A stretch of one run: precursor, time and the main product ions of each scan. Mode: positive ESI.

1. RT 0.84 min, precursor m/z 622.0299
186.970 (51)
215.911 (49)
227.923 (36)
228.116 (33)
248.927 (31)
249.931 (35)
250.915 (62)
254.923 (58)
269.947 (55)
274.938 (41)
287.941 (35)
308.107 (37)
312.925 (39)
331.953 (85)
351.966 (78)
393.976 (111)
413.984 (54)
455.993 (51)
477.986 (44)
540.006 (98)
541.010 (33)
622.025 (1000)

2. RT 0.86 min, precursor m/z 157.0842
106.998 (171)
110.070 (234)
157.084 (1000)

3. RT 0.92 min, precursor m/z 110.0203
77.563 (44)
98.513 (897)
110.019 (1000)

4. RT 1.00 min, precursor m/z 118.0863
118.065 (204)
118.086 (1000)
118.128 (18)

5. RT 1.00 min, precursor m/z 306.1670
109.992 (205)
129.055 (245)
129.068 (242)
132.103 (219)
147.074 (301)
155.201 (63)
159.097 (268)
160.121 (298)
171.058 (321)
175.069 (1000)
186.123 (205)
197.999 (179)
215.977 (195)
216.057 (63)
219.130 (632)
224.118 (314)
269.221 (258)
283.785 (89)
284.834 (212)
288.154 (305)
288.233 (314)

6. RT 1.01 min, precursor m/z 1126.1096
147.074 (78)
159.093 (68)
171.058 (53)
188.068 (655)
189.074 (126)
205.096 (1000)
206.099 (267)
206.137 (57)
249.057 (58)
306.862 (77)
341.933 (52)
451.947 (43)
491.978 (54)
565.947 (48)
592.957 (67)
637.947 (47)
790.995 (45)
922.003 (703)
923.014 (238)
942.651 (57)
973.739 (81)
996.989 (55)

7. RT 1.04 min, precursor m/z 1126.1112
188.069 (405)
189.072 (92)
199.079 (39)
205.096 (1000)
206.098 (192)
207.096 (55)
228.119 (35)
244.097 (38)
426.174 (33)
565.963 (42)
789.994 (37)
795.044 (36)
797.371 (31)
821.742 (38)
920.879 (43)
922.010 (394)
922.280 (36)
923.018 (114)
923.987 (47)
1004.454 (43)
1081.596 (37)

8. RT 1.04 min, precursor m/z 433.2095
143.065 (90)
185.171 (67)
188.070 (399)
189.072 (218)
205.096 (1000)
206.101 (140)
227.088 (90)
228.120 (361)
229.121 (66)
233.156 (128)
318.128 (43)
360.943 (71)
386.835 (109)
389.216 (52)

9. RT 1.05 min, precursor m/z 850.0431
188.067 (414)
205.094 (469)
212.893 (396)
226.088 (243)
284.864 (311)
299.936 (333)
347.025 (293)
359.946 (450)
446.736 (221)
505.248 (252)
516.913 (198)
527.108 (243)
564.967 (198)
575.144 (302)
672.137 (261)
675.985 (806)
765.166 (279)
807.986 (820)
808.034 (910)
809.010 (198)
843.978 (252)
850.049 (1000)

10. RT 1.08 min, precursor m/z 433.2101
146.059 (303)
147.065 (161)
183.090 (146)
188.070 (1000)
189.076 (130)
190.074 (191)
205.096 (732)
206.099 (130)
207.112 (159)
227.079 (191)
228.079 (218)
228.102 (150)
228.130 (638)
229.121 (354)
229.158 (167)
243.040 (118)
265.852 (140)
317.020 (112)
331.214 (124)
334.160 (148)
404.858 (195)
431.287 (161)

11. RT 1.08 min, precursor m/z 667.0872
188.088 (60)
205.094 (71)
265.935 (59)
291.939 (74)
327.972 (73)
333.961 (85)
351.960 (94)
357.149 (60)
370.978 (49)
377.929 (64)
393.985 (70)
394.982 (65)
416.994 (52)
511.480 (74)
540.011 (151)
558.023 (95)
584.584 (65)
621.922 (50)
622.029 (1000)
622.108 (57)
623.049 (157)
624.032 (88)

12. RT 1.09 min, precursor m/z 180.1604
92.063 (851)
95.975 (589)
113.059 (426)
124.051 (858)
139.962 (1000)
151.028 (518)
163.065 (511)

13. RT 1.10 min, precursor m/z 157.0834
95.971 (128)
132.972 (128)
139.961 (65)
141.049 (44)
157.086 (1000)

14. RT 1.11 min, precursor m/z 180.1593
135.073 (802)
138.067 (1000)
139.040 (656)
139.962 (618)
140.961 (344)
153.092 (565)
157.968 (504)
163.063 (695)

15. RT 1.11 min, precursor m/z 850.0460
205.100 (215)
228.115 (423)
231.166 (272)
278.077 (249)
431.962 (219)
444.896 (211)
460.972 (211)
494.929 (268)
549.113 (219)
554.118 (287)
554.998 (223)
563.940 (208)
563.979 (193)
573.952 (226)
610.053 (355)
675.980 (264)
677.124 (215)
700.055 (177)
747.331 (170)
808.001 (1000)
809.002 (268)
810.011 (219)

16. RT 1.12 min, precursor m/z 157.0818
110.068 (161)
112.150 (152)
128.952 (157)
139.961 (165)
157.080 (1000)

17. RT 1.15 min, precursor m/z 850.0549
188.066 (310)
227.080 (222)
228.120 (196)
231.163 (167)
285.073 (140)
297.935 (164)
356.994 (146)
359.103 (182)
391.949 (132)
442.175 (172)
523.964 (182)
527.943 (130)
563.976 (146)
605.028 (116)
667.137 (169)
675.976 (135)
791.918 (214)
807.991 (1000)
808.923 (146)
808.998 (262)
810.029 (130)
850.051 (217)

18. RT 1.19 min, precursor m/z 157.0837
94.032 (40)
106.983 (195)
112.071 (60)
112.088 (158)
141.055 (273)
157.084 (1000)

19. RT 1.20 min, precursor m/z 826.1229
205.097 (565)
206.133 (140)
266.119 (90)
269.877 (140)
274.938 (108)
289.124 (137)
306.884 (219)
351.956 (144)
476.993 (125)
486.095 (175)
540.011 (150)
552.825 (96)
559.517 (35)
596.242 (152)
602.792 (113)
620.019 (69)
622.034 (1000)
622.444 (42)
623.029 (233)
623.219 (35)
666.069 (90)

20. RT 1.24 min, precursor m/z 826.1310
159.093 (114)
188.073 (214)
205.098 (223)
206.098 (131)
206.135 (112)
216.020 (159)
289.123 (276)
299.009 (138)
322.168 (164)
359.044 (173)
478.969 (183)
509.983 (216)
522.937 (214)
540.010 (176)
540.458 (97)
540.935 (135)
562.089 (104)
581.874 (176)
622.034 (1000)
633.888 (143)
697.083 (192)
725.015 (119)

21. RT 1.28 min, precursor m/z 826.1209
188.075 (208)
205.098 (298)
206.134 (74)
208.091 (107)
227.086 (147)
290.923 (221)
397.012 (153)
400.948 (166)
475.989 (83)
515.524 (147)
538.884 (103)
539.988 (109)
578.519 (177)
594.894 (88)
605.035 (105)
622.026 (1000)
622.664 (109)
623.030 (381)
623.093 (125)
633.042 (74)
701.607 (142)
763.896 (94)

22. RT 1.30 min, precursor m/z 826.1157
130.061 (110)
188.068 (77)
188.094 (98)
205.100 (225)
267.936 (67)
269.931 (59)
279.129 (74)
353.957 (74)
363.870 (74)
374.827 (55)
399.768 (55)
475.997 (68)
477.975 (57)
507.263 (55)
525.064 (61)
558.014 (77)
620.188 (85)
622.026 (1000)
623.023 (85)
624.020 (59)
775.899 (66)
782.148 (61)

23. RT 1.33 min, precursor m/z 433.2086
146.047 (54)
159.088 (137)
188.069 (777)
190.074 (46)
205.096 (1000)
205.160 (52)
206.101 (75)
226.067 (137)
226.109 (57)
227.081 (111)
228.042 (61)
228.094 (94)
228.120 (365)
228.167 (50)
229.128 (49)
229.155 (38)
245.824 (48)
287.824 (53)
327.135 (39)
354.187 (52)
362.981 (43)
413.336 (38)

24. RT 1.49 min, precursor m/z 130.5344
99.013 (452)
110.024 (417)
113.059 (1000)
113.962 (90)

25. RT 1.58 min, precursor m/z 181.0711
113.965 (63)
124.050 (90)
125.051 (60)
157.973 (62)
159.966 (136)
181.072 (1000)

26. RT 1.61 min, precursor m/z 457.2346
118.083 (151)
175.115 (204)
183.110 (707)
212.108 (93)
216.127 (133)
228.119 (916)
229.118 (1000)
229.154 (138)
230.120 (380)
230.161 (193)
231.170 (189)
270.144 (331)
292.114 (96)
329.335 (220)
349.109 (111)
367.971 (102)
439.966 (67)
453.367 (36)
455.308 (36)

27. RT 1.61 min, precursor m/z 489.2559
132.098 (113)
213.088 (77)
229.120 (124)
230.872 (82)
244.129 (106)
261.144 (1000)
262.126 (101)
263.075 (122)
274.082 (155)
282.166 (131)
289.002 (138)
296.006 (31)
302.141 (138)
350.407 (179)
400.190 (143)
408.075 (171)
445.100 (45)

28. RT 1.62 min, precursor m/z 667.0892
185.957 (60)
215.015 (51)
227.929 (46)
245.933 (43)
251.098 (55)
269.936 (45)
290.925 (41)
332.938 (42)
352.931 (54)
393.966 (42)
408.996 (41)
414.976 (46)
478.006 (83)
498.985 (49)
539.916 (53)
540.005 (108)
556.678 (45)
558.007 (43)
593.889 (45)
622.030 (1000)
623.032 (132)
624.034 (48)

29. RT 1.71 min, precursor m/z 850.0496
199.985 (285)
203.054 (201)
204.086 (282)
228.123 (345)
228.922 (367)
236.953 (176)
358.940 (147)
362.951 (257)
385.896 (154)
472.922 (223)
530.948 (125)
600.743 (154)
602.373 (179)
666.799 (113)
708.861 (245)
755.513 (223)
757.375 (182)
762.683 (151)
808.004 (1000)
808.117 (144)
808.982 (445)
850.044 (831)

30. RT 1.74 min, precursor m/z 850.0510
201.128 (221)
228.126 (161)
228.914 (120)
308.958 (132)
342.931 (127)
426.999 (159)
460.149 (142)
471.963 (132)
502.820 (180)
572.155 (185)
644.462 (214)
662.983 (159)
678.965 (123)
733.719 (291)
763.138 (202)
788.927 (123)
807.896 (144)
808.000 (1000)
809.010 (130)
810.057 (151)
813.903 (180)
850.062 (303)

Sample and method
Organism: Homo sapiens
Acquired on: maXis
Preparation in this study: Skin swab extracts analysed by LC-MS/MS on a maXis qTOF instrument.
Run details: material: skin swab extract
Title: skin swabs
